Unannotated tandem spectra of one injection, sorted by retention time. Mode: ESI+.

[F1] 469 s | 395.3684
- INTENSE (> 30 %): 395.369
- MODERATE (10–30 %): 85.105	95.083	145.102	147.121	149.062	241.196	255.211	275.277	377.329

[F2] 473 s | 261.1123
- INTENSE (> 30 %): 261.113
- MODERATE (10–30 %): 121.103	133.112	155.979	214.891	227.166
- FAINT (≤ 10 %): 134.097	146.022	199.003	222.152

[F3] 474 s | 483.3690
- INTENSE (> 30 %): 483.368
- MODERATE (10–30 %): 189.117	481.354
- FAINT (≤ 10 %): 125.100	171.109	173.116	445.362	465.370	481.246	481.406

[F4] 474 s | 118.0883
- INTENSE (> 30 %): 118.089
- MODERATE (10–30 %): 116.976	117.060	117.963	118.120

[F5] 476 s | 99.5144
- INTENSE (> 30 %): 97.025	99.514

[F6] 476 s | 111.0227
- INTENSE (> 30 %): 79.003	87.005	89.002	97.014	98.012	100.013	109.021	111.019
- MODERATE (10–30 %): 97.053

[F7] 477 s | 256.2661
- INTENSE (> 30 %): 256.265
- MODERATE (10–30 %): 95.052	103.079	117.092	135.043	153.133	163.082	198.981	237.075	240.096

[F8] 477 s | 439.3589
- INTENSE (> 30 %): 123.119	137.135	187.158	191.181	217.198	269.227	311.271	421.348	423.324	439.355

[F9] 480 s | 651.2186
- INTENSE (> 30 %): 337.107
- MODERATE (10–30 %): 108.090	175.136	233.176	338.111
- FAINT (≤ 10 %): 87.045	117.095	278.994	339.110	521.248

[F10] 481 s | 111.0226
- INTENSE (> 30 %): 79.003	88.056	97.970	107.017

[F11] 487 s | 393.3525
- INTENSE (> 30 %): 107.089	145.106	157.105	183.122	199.150	211.150	393.353
- MODERATE (10–30 %): 97.104	111.119	247.248

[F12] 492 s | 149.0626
- INTENSE (> 30 %): 149.062
- MODERATE (10–30 %): 98.966	105.036
- FAINT (≤ 10 %): 104.895	125.070	144.162

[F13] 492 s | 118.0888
- INTENSE (> 30 %): 118.089
- FAINT (≤ 10 %): 98.066

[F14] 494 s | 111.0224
- INTENSE (> 30 %): 74.945	80.006	88.005	89.002	97.016	99.021	99.110	109.131
- MODERATE (10–30 %): 99.911	102.861

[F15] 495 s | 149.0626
- INTENSE (> 30 %): 105.035	149.063
- MODERATE (10–30 %): 102.054	110.939	117.971
- FAINT (≤ 10 %): 126.081

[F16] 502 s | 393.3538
- INTENSE (> 30 %): 95.086	131.090	133.087	145.105	157.105	161.130	377.328	393.351
- MODERATE (10–30 %): 83.088	105.075

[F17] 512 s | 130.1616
- INTENSE (> 30 %): 130.162
- FAINT (≤ 10 %): 84.045	106.863	111.023	111.090	113.032	113.060

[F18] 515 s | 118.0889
- INTENSE (> 30 %): 118.090
- MODERATE (10–30 %): 91.064	100.078

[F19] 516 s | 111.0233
- INTENSE (> 30 %): 93.034	97.008	98.011	100.013	101.009	101.081
- MODERATE (10–30 %): 100.124

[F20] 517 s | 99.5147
- INTENSE (> 30 %): 89.002	97.012	99.515

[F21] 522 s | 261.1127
- INTENSE (> 30 %): 261.112
- FAINT (≤ 10 %): 111.027	159.116	167.110	168.072	183.107	184.117	197.068	207.104	249.756

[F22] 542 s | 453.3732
- INTENSE (> 30 %): 97.069	107.087	109.101	149.066	191.188	241.197	249.225	269.234	393.355	453.372

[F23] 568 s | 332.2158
- INTENSE (> 30 %): 149.091
- MODERATE (10–30 %): 105.059	150.095
- FAINT (≤ 10 %): 81.049	85.902	92.965	130.159	141.122	149.132	315.182

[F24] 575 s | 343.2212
- INTENSE (> 30 %): 163.110
- MODERATE (10–30 %): 105.056	106.061	133.112	164.108	165.115	212.175	270.069	327.267	341.306

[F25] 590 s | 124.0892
- INTENSE (> 30 %): 124.090
- FAINT (≤ 10 %): 108.067

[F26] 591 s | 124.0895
- INTENSE (> 30 %): 124.090
- FAINT (≤ 10 %): 94.128	95.007	97.078	116.098

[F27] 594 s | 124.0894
- INTENSE (> 30 %): 124.090
- FAINT (≤ 10 %): 83.051	97.078	109.146

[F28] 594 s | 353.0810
- INTENSE (> 30 %): 103.071	111.086	116.044	153.056	167.145	207.115	279.237	291.113	334.302	351.219

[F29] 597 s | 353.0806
- INTENSE (> 30 %): 82.949	90.977	184.125	216.956	218.926	226.951	230.144	273.119	283.974	351.215

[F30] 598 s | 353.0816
- INTENSE (> 30 %): 353.081
- MODERATE (10–30 %): 162.915	174.966	178.895	213.112	225.128	250.904	261.878	282.907	351.217

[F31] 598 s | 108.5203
- INTENSE (> 30 %): 87.006	98.015	99.015
- MODERATE (10–30 %): 77.003	83.891	89.017	95.015	96.037	98.968	100.019

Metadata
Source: Homo sapiens
Acquired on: maXis
Preparation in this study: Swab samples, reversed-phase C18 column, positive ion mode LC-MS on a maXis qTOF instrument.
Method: C18 column, positive mode, maXis
Material: skin swab, navel
Title: Surferbiome Morocco
Keywords: surferbiome, americangut
